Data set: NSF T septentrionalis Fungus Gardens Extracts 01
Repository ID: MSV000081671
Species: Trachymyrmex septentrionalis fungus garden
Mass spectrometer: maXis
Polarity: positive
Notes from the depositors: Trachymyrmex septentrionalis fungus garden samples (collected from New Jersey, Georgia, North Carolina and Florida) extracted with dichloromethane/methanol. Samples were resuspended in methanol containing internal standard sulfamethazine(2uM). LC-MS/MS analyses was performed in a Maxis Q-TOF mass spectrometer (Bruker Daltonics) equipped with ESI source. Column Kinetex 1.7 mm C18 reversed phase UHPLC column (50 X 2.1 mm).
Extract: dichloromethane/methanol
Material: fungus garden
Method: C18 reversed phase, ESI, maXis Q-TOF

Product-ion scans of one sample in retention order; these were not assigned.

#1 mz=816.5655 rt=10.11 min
219.099 44
237.111 41
265.111 52
283.118 334
293.175 66
323.113 49
325.132 46
362.163 64
363.162 59
380.170 67
756.537 118
814.547 175
815.034 65
816.558 999

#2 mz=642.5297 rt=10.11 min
177.088 999
184.060 220
193.121 689
243.206 158
265.177 553
296.188 211
297.190 220
309.204 704
313.273 903
336.257 157
337.236 588
338.238 181
339.293 344
469.354 277

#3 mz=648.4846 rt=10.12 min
177.088 999
190.121 456
193.118 461
265.177 346
286.148 883
287.145 390
304.151 382
309.205 697
322.163 342
337.233 670
378.224 854
379.228 549
406.226 325
559.396 332

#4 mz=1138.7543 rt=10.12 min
563.226 523
564.228 295
619.290 499
620.297 277
675.354 814
729.294 999
730.296 511
731.419 981
732.420 306
785.353 935
786.365 337
787.480 353
841.414 318
843.540 319

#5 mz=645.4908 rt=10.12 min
177.088 999
190.119 236
193.119 670
265.179 321
286.145 425
309.203 669
313.273 302
322.168 238
335.260 258
337.236 735
378.223 599
406.221 246
469.350 265
643.527 420

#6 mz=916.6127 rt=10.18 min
279.229 54
337.269 39
378.191 107
491.377 57
493.389 61
494.398 44
551.257 43
615.501 60
617.508 62
633.498 45
856.587 81
913.609 47
914.594 99
916.612 999

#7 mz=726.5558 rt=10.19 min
228.087 571
246.148 934
290.139 898
294.208 307
318.134 429
336.144 999
340.212 883
424.340 291
442.277 477
452.336 531
470.348 362
554.402 860
555.406 465
666.529 414

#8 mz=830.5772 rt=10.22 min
277.224 26
297.129 23
334.166 80
335.164 63
378.185 22
650.566 23
659.419 22
718.437 37
770.555 67
771.555 28
774.555 25
827.593 45
828.559 166
830.575 999

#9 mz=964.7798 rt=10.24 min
263.241 254
491.367 330
597.488 169
599.504 999
600.500 244
601.515 234
615.491 165
616.494 219
685.477 185
839.601 134
879.748 519
880.757 346
961.678 351
962.687 251

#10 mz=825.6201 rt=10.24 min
283.108 52
306.167 153
332.150 176
334.164 999
335.169 142
350.160 47
352.175 231
353.180 54
392.171 50
464.297 47
480.332 71
658.492 38
821.532 87
823.580 88

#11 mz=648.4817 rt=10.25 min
183.138 803
211.056 504
229.073 586
261.222 443
276.161 413
286.147 793
304.152 372
322.167 574
335.260 461
337.273 506
339.287 735
535.322 999
536.327 381
587.430 845

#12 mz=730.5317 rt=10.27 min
237.076 235
239.092 892
240.093 122
257.105 126
294.131 333
295.134 141
391.284 235
397.258 82
477.317 405
478.320 138
558.370 79
618.400 76
728.500 217
730.522 999

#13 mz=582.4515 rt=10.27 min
238.115 391
239.104 324
251.149 181
253.120 190
254.119 211
261.223 267
279.227 226
311.182 181
370.350 670
467.307 205
532.412 999
533.413 463
534.430 205
579.556 188

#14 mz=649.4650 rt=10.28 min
213.075 149
214.081 44
261.221 68
304.152 55
335.257 100
337.279 58
339.289 167
353.263 56
425.219 47
537.337 160
599.506 48
616.497 45
647.448 212
649.462 999

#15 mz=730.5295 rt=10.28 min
205.131 83
211.096 109
220.127 116
237.076 287
239.087 264
248.129 204
294.131 130
343.166 85
391.280 599
392.281 208
477.316 178
557.449 91
728.491 100
730.522 999

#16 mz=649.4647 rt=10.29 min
213.075 86
286.140 31
322.167 30
335.260 42
339.290 75
477.318 35
535.320 79
537.338 182
538.341 49
589.444 58
599.501 34
615.500 33
647.448 247
649.463 999

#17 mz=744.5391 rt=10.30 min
223.094 48
290.132 41
307.147 44
308.146 112
309.147 66
350.152 42
417.334 43
467.369 47
491.378 84
630.406 76
632.410 123
633.412 87
742.520 272
744.537 999

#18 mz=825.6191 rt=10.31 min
260.166 50
270.152 68
288.160 163
306.171 170
307.176 47
316.159 145
317.158 43
332.150 124
334.165 999
335.167 224
350.161 108
352.175 919
353.181 81
464.309 47

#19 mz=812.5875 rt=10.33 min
254.101 425
308.152 330
334.174 274
335.173 312
352.171 327
384.237 487
426.247 572
468.296 497
528.314 317
538.371 880
581.428 423
645.518 308
752.570 999
753.575 827

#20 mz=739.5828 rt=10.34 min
216.137 64
244.133 114
245.139 49
262.145 96
269.098 41
280.155 100
288.126 134
290.138 194
291.143 45
306.134 158
308.149 999
309.152 199
318.160 43
737.502 48

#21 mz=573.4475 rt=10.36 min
192.145 77
205.161 135
207.065 84
234.160 162
261.218 92
273.095 71
275.103 68
291.202 68
317.209 999
318.215 118
364.265 111
556.439 75
571.421 162
573.449 556

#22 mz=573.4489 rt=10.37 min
199.156 220
223.171 167
233.148 177
234.157 136
269.176 147
301.204 157
304.158 197
317.209 999
318.212 757
391.281 144
473.362 145
529.131 136
542.449 163
573.447 963

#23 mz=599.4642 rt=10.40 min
167.143 31
266.255 30
279.221 65
287.226 31
317.208 989
318.210 191
321.242 112
322.240 35
411.366 35
500.377 38
599.463 999

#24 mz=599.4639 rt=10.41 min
174.090 39
214.174 37
221.226 85
241.193 40
266.256 39
281.263 47
317.207 900
318.208 136
321.238 132
395.381 40
419.379 42
499.379 44
500.377 48
599.463 999

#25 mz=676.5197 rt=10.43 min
211.057 456
223.131 471
321.162 358
322.177 574
361.275 442
420.287 271
433.293 563
447.309 319
461.324 299
475.340 299
533.372 390
545.384 999
657.503 475
676.522 335

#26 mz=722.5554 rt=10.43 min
190.159 74
216.142 73
234.152 157
241.193 110
244.134 274
246.146 76
251.092 117
262.143 159
272.130 95
280.154 228
290.140 288
306.136 87
308.149 999
326.159 72

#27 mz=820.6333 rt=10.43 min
227.126 331
263.232 258
332.148 419
350.180 229
353.269 223
368.213 240
389.207 999
407.213 253
445.266 300
480.334 553
489.357 225
491.366 334
599.491 295
615.479 214

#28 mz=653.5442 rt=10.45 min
192.139 165
218.118 91
220.097 190
225.077 82
236.127 152
262.107 547
263.110 174
264.122 999
265.126 168
280.118 298
282.131 92
339.290 78
432.235 89
544.359 220

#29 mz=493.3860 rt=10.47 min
269.139 182
270.133 39
381.261 999
382.263 205
493.385 685

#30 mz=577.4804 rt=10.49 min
177.130 189
189.162 185
207.174 202
253.175 177
259.205 152
265.256 243
271.201 218
297.155 191
319.219 669
320.232 173
446.926 161
466.318 155
517.417 380
575.456 999

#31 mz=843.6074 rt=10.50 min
339.104 234
377.155 125
445.215 96
533.424 93
643.464 92
761.593 349
763.603 108
783.594 687
784.583 308
785.584 120
787.533 113
840.607 133
841.573 145
843.607 999

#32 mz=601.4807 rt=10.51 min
219.114 20
219.209 25
317.207 55
319.224 499
320.227 51
321.238 26
359.375 19
412.372 24
427.354 27
490.312 31
527.482 18
550.423 22
599.461 68
601.479 999

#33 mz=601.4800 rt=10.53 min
254.154 21
259.129 20
264.268 30
290.252 18
319.225 402
320.233 115
333.195 20
446.309 21
447.329 17
476.379 17
490.311 27
599.462 20
599.537 25
601.481 999

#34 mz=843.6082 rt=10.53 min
217.107 79
227.132 99
305.148 87
306.147 104
339.110 97
395.187 117
547.428 63
615.489 76
761.612 209
762.605 82
783.585 451
784.589 304
841.614 120
843.598 999

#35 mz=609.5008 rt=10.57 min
165.089 236
181.122 353
183.137 559
233.225 177
251.233 360
279.234 666
313.272 527
333.213 225
439.206 570
440.212 453
495.262 999
496.266 286
551.332 233
591.489 225

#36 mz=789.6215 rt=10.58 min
229.141 387
251.236 323
279.231 689
491.380 338
493.383 999
494.392 682
506.394 302
507.373 569
508.360 391
509.380 393
510.390 419
615.493 295
617.512 549
787.605 921

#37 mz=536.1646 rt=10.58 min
281.052 401
282.283 131
283.037 137
299.062 999
300.058 134
301.059 84
341.021 97
342.995 87
344.982 162
345.973 106
346.975 106
359.025 224
415.038 147
416.039 117

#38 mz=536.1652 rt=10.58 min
225.044 174
239.094 129
281.054 283
282.281 149
283.033 120
299.061 999
300.062 176
301.056 236
326.969 255
344.971 213
345.973 80
359.030 76
360.032 97
415.039 205

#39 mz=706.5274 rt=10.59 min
177.087 500
178.087 142
193.120 302
265.175 999
337.234 699
338.237 202
425.331 248
493.330 133
494.342 130
497.382 127
533.423 169
550.398 144
594.402 283
706.521 595

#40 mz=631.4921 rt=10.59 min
221.107 36
236.134 30
239.179 29
253.244 28
313.121 31
313.269 66
318.243 29
319.225 77
320.225 41
575.506 34
629.376 581
629.434 34
629.554 51
631.492 999

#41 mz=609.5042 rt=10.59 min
183.136 165
203.110 101
279.229 199
313.274 372
353.266 78
355.069 90
383.139 117
384.150 131
439.205 466
440.212 174
495.269 999
496.265 246
497.263 112
591.510 79

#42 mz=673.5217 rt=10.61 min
177.088 999
178.090 98
193.119 579
265.176 517
266.178 167
337.235 891
338.238 274
353.263 68
425.323 119
426.326 55
497.379 306
498.379 98
547.398 77
673.526 48

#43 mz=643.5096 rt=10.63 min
177.089 939
178.084 75
179.096 37
191.105 56
193.120 972
194.122 156
209.152 103
265.176 181
337.234 999
338.239 195
353.272 107
355.242 52
497.381 527
498.380 167

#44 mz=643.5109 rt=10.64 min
177.088 972
178.089 160
191.102 34
193.119 939
194.119 40
209.152 44
265.174 77
337.235 999
338.237 247
339.239 50
353.264 152
497.380 605
498.387 126
515.389 33

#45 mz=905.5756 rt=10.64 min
307.262 56
433.229 45
567.261 232
568.265 46
625.274 57
626.276 135
627.280 587
628.282 235
629.291 44
902.099 40
903.141 78
903.563 94
903.624 87
905.581 999

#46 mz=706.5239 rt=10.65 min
337.234 61
344.194 78
418.258 89
436.267 56
446.265 84
482.284 97
483.286 84
594.398 526
595.403 142
674.503 96
703.438 84
703.523 65
704.600 55
706.528 999

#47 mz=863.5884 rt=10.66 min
265.107 31
307.260 39
311.114 91
362.157 45
647.441 36
681.654 33
691.426 37
803.563 63
804.571 60
859.598 46
860.630 35
861.569 162
861.626 73
863.586 999

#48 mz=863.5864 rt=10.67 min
293.107 33
307.260 36
311.109 176
312.123 36
367.174 60
493.395 32
547.406 37
599.500 40
803.556 94
804.554 45
859.607 48
861.570 85
861.611 71
863.587 999

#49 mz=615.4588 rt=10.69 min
181.078 499
182.087 178
193.121 283
205.082 156
223.095 442
233.222 178
283.269 276
303.263 186
319.226 239
322.244 135
333.218 377
397.389 168
457.359 999
458.365 446

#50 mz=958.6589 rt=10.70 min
406.190 114
407.187 68
563.231 155
564.228 177
620.290 139
676.351 90
677.368 51
732.417 55
824.614 51
825.629 73
898.660 71
955.752 75
956.641 107
958.659 999

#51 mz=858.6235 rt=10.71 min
236.176 118
265.102 169
275.089 260
287.129 134
293.100 144
293.171 169
311.115 999
312.123 253
367.174 166
369.119 124
386.185 136
548.381 118
670.535 117
856.595 214

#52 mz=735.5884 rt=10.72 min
279.133 78
298.140 71
363.261 104
391.259 999
392.265 264
409.269 158
475.320 75
521.397 241
522.397 98
623.464 66
651.530 333
652.540 156
732.422 124
735.592 117

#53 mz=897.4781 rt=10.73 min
205.118 130
415.175 243
472.231 88
563.231 999
564.240 386
565.240 91
619.288 412
620.289 147
621.307 95
675.354 429
676.366 183
677.370 88
711.287 108
731.421 150

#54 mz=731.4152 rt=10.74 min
173.094 121
233.134 303
251.141 332
319.150 155
337.238 139
391.259 999
493.343 159
521.398 418
539.397 151
569.319 126
619.517 175
642.512 130
651.527 238
731.413 738

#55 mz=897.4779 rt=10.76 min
209.826 69
415.171 158
416.172 58
471.245 97
563.227 999
564.232 460
565.232 88
619.290 637
620.298 383
675.350 710
676.360 311
677.344 85
711.283 67
731.414 60

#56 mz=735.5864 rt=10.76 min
279.136 195
297.144 102
363.254 109
391.257 999
392.258 291
393.258 112
409.272 368
410.275 128
521.392 351
522.397 142
577.450 122
651.523 122
652.540 176
732.415 208

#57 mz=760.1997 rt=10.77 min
223.066 380
225.047 257
281.052 249
282.049 139
299.062 999
355.070 980
356.069 292
357.080 175
359.030 355
371.107 179
373.095 160
429.082 226
757.574 225
758.557 245

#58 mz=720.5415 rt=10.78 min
234.150 55
307.140 59
338.176 57
441.354 51
452.300 239
453.303 89
532.425 46
548.403 55
564.422 240
565.420 80
566.434 60
608.414 335
609.411 48
720.539 999

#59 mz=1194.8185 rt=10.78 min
620.293 256
675.354 265
676.349 203
729.294 720
730.295 181
731.421 354
732.414 273
785.355 999
786.354 191
841.424 383
842.417 193
897.486 298
901.623 175
1194.811 321

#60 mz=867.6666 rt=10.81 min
316.156 112
318.170 92
334.167 188
344.152 110
352.176 70
360.145 210
362.159 999
363.164 179
380.170 578
381.180 129
436.232 273
593.270 78
864.593 75
865.600 83
